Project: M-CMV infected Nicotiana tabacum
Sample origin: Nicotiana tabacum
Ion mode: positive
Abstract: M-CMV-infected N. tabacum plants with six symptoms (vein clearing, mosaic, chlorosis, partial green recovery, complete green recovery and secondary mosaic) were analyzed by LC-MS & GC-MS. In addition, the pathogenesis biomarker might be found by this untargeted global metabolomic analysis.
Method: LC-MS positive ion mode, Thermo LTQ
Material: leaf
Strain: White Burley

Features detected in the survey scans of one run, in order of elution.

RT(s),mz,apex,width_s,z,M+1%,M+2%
73,88.0,4.5e4,6,-,-,-
73,80.2,2.7e4,7,-,-,-
73,327.0,1.2e4,3,-,-,-
73,440.3,3.4e4,3,-,-,-
74,354.9,6.3e4,3,1,27,-
74,440.9,5.6e4,8,1,20,-
74,177.2,1.3e4,3,-,-,-
74,445.4,1.3e4,2,-,-,-
74,362.0,5.8e4,3,-,-,-
74,354.4,2.5e4,4,-,-,-
74,363.9,2.2e4,5,-,-,-
74,213.0,2.0e4,3,-,-,-
74,110.2,3.5e4,8,-,-,-
74,82.3,3.1e4,2,-,-,-
74,238.1,1.8e4,4,-,-,-
75,215.0,5.5e4,6,-,-,-
75,110.9,5.4e4,7,-,-,-
75,190.1,2.3e4,4,-,-,-
75,646.6,1.8e4,3,-,-,-
75,216.1,1.6e4,3,-,-,-
75,301.1,1.5e4,4,-,-,-
75,245.7,1.3e4,7,-,-,-
76,144.1,4.8e4,2,-,-,-
76,224.2,4.0e4,2,-,-,-
76,406.9,3.5e4,6,1,24,25
76,138.1,2.7e4,2,-,-,-
76,352.3,2.1e4,2,1,28,-
76,630.8,1.2e4,5,-,-,-
76,515.5,5.6e4,2,1,29,5
76,172.1,4.8e4,3,-,-,-
76,160.2,3.4e4,3,-,-,-
76,154.1,1.4e4,7,-,-,-
76,226.3,1.2e4,3,-,-,-
77,316.0,5.7e4,3,1,18,-
77,223.1,3.9e4,3,-,-,-
77,224.9,3.2e4,4,-,-,-
77,522.0,2.0e4,3,-,-,-
77,404.0,1.2e4,4,-,-,-
77,292.2,4.8e4,2,1,23,-
78,344.2,1.9e4,2,-,-,-
78,217.1,1.8e4,8,-,-,-
78,178.1,1.2e4,2,-,-,-
79,245.1,2.5e4,3,-,-,-
79,333.2,2.5e4,4,-,-,-
79,307.9,2.3e4,2,-,-,-
79,296.0,1.8e4,4,-,-,-
79,263.0,1.2e4,3,-,-,-
79,206.1,6.4e4,2,-,-,-
79,338.1,3.7e4,2,-,-,-
79,107.0,3.4e4,3,-,-,-
79,129.1,1.9e4,6,-,-,-
79,252.0,1.7e4,2,-,-,-
79,439.1,5.8e4,2,-,-,-
79,233.3,4.4e4,2,-,-,-
79,148.0,3.0e4,5,-,-,-
79,266.0,2.7e4,2,-,-,-
79,146.2,2.6e4,4,-,-,-
79,320.1,1.9e4,2,-,-,-
79,366.2,1.8e4,2,-,-,-
79,415.8,1.5e4,2,-,-,-
80,289.2,1.8e4,2,-,-,-
80,346.2,2.5e4,2,-,-,-
80,274.1,2.2e4,3,-,-,-
80,221.3,1.6e4,2,-,-,-
80,192.1,1.4e4,2,-,-,-
80,220.1,1.2e4,13,-,-,-
81,325.0,4.7e4,2,1,24,-
81,249.2,1.8e4,2,-,-,-
81,295.2,1.4e4,3,-,-,-
81,309.0,1.4e4,4,-,-,-
81,251.1,1.4e4,2,-,-,-
81,177.1,2.7e4,2,-,-,-
81,312.1,1.9e4,3,1,25,-
81,111.1,1.4e4,4,-,-,-
82,377.9,5.7e4,2,1,23,-
82,208.1,2.6e4,2,-,-,-
82,794.2,2.0e4,1,1,66,-
82,464.0,1.8e4,2,1,34,-
82,258.3,1.8e4,2,-,-,-
82,470.1,1.6e4,2,-,-,-
82,259.2,1.6e4,2,-,-,-
82,477.1,1.3e4,2,-,-,-
82,416.0,4.2e4,3,1,21,-
82,375.0,3.8e4,2,1,41,-
82,270.1,3.1e4,2,-,-,-
82,348.1,2.0e4,3,-,-,-
82,275.2,1.8e4,2,-,-,-
82,377.1,1.8e4,4,-,-,-
82,317.1,1.4e4,2,-,-,-
82,424.1,1.3e4,2,-,-,-
83,366.4,2.1e4,2,-,-,-
83,232.2,1.8e4,2,-,-,-
83,614.3,1.2e4,2,-,-,-
83,261.3,4.4e4,3,-,-,-
83,190.1,4.1e4,2,-,-,-
83,673.8,3.6e4,2,-,-,-
83,333.4,2.1e4,3,-,-,-
83,357.2,1.9e4,2,-,-,-
83,511.0,1.8e4,1,1,21,-
83,260.2,1.7e4,3,-,-,-
83,113.1,1.6e4,6,-,-,-
83,487.3,1.5e4,4,-,-,-
83,669.3,1.4e4,2,-,-,-
83,296.4,1.3e4,3,-,-,-
83,238.3,1.2e4,2,-,-,-
83,142.1,4.7e4,2,-,-,-
83,177.2,4.2e4,2,-,-,-
83,267.2,4.0e4,2,-,-,-
83,189.2,2.9e4,2,-,-,-
83,558.8,2.8e4,2,-,-,-
83,314.1,2.2e4,2,-,-,-
83,542.1,2.0e4,2,1,31,-
83,733.9,1.2e4,2,-,-,-
83,345.0,1.2e4,2,-,-,-
84,193.0,5.1e4,2,-,-,-
84,599.6,3.7e4,2,1,42,12
84,248.0,2.9e4,2,-,-,-
84,174.1,2.7e4,2,-,-,-
84,269.3,1.4e4,3,-,-,-
84,295.6,1.7e4,4,-,-,-
85,440.9,5.0e4,3,1,22,-
85,156.1,1.4e4,3,-,-,-
85,324.9,5.2e4,4,-,-,-
85,192.1,3.6e4,3,-,-,-
85,361.1,2.6e4,2,1,30,-
85,143.1,2.3e4,20,-,-,-
85,395.8,2.1e4,3,-,-,-
85,410.2,1.2e4,2,-,-,-
85,119.0,6.2e4,2,-,-,-
85,141.0,3.2e4,2,-,-,-
85,353.9,2.3e4,2,-,-,-
85,242.2,2.1e4,2,-,-,-
85,281.2,1.4e4,3,-,-,-
85,364.1,1.3e4,3,-,-,-
86,353.2,1.6e4,3,-,-,-
86,684.2,1.5e4,3,1,51,24
86,277.1,1.3e4,3,-,-,-
86,241.2,3.1e4,14,-,-,-
86,219.1,2.6e4,2,-,-,-
86,160.2,2.5e4,10,-,-,-
86,221.1,2.0e4,3,-,-,-
86,237.0,1.4e4,8,-,-,-
86,229.2,1.4e4,17,-,-,-
87,188.1,6.0e4,3,-,-,-
87,300.2,2.9e4,2,-,-,-
87,303.4,1.6e4,8,-,-,-
87,290.1,1.3e4,3,-,-,-
87,253.1,1.2e4,5,-,-,-
87,286.2,6.6e4,2,-,-,-
87,204.2,6.2e4,6,-,-,-
87,291.2,5.4e4,2,-,-,-
87,295.9,2.7e4,5,-,-,-
87,105.2,2.5e4,21,-,-,-
88,260.2,4.6e4,2,-,-,-
88,177.1,3.9e4,2,-,-,-
88,322.1,1.8e4,2,-,-,-
88,298.1,1.4e4,5,-,-,-
88,338.2,1.2e4,5,-,-,-
88,198.1,5.7e4,17,-,-,-
88,280.1,5.3e4,8,-,-,-
88,157.1,4.6e4,2,-,-,-
88,171.1,2.4e4,8,-,-,-
88,306.3,1.5e4,2,-,-,-
89,307.1,4.6e4,2,1,23,-
89,254.2,1.7e4,3,-,-,-
89,214.2,1.4e4,3,-,-,-
89,263.1,3.6e4,2,-,-,-
89,409.9,2.3e4,2,-,-,-
89,259.2,1.8e4,2,-,-,-
90,435.4,1.3e4,2,1,38,-
90,116.0,2.6e4,16,-,-,-
90,284.1,2.4e4,2,-,-,-
90,197.0,2.2e4,12,-,-,-
90,328.1,1.7e4,2,-,-,-
90,178.1,1.5e4,10,-,-,-
91,200.0,2.2e4,10,-,-,-
91,252.1,1.3e4,3,-,-,-
91,346.1,4.1e4,2,1,27,-
91,479.8,2.9e4,2,-,-,-
91,297.0,2.0e4,3,-,-,-
91,314.9,1.4e4,3,-,-,-
92,590.1,5.2e4,1,1,35,9
92,89.1,3.3e4,2,-,-,-
92,337.3,2.7e4,1,-,-,-
92,459.1,2.5e4,2,1,38,-
92,368.2,1.9e4,2,-,-,-
92,369.3,1.7e4,3,-,-,-
92,501.6,1.4e4,2,1,42,-
92,157.1,6.5e4,3,-,-,-
92,387.2,3.4e4,2,1,27,-
92,327.0,3.3e4,2,-,-,-
92,587.1,2.5e4,3,-,-,-
92,322.1,2.2e4,2,-,-,-
92,219.1,2.0e4,4,-,-,-
92,291.0,1.8e4,4,-,-,-
92,574.5,1.6e4,3,-,-,-
92,275.2,1.6e4,3,-,-,-
92,366.9,1.4e4,2,-,-,-
92,370.2,1.4e4,2,-,-,-
92,802.9,1.3e4,2,-,-,-
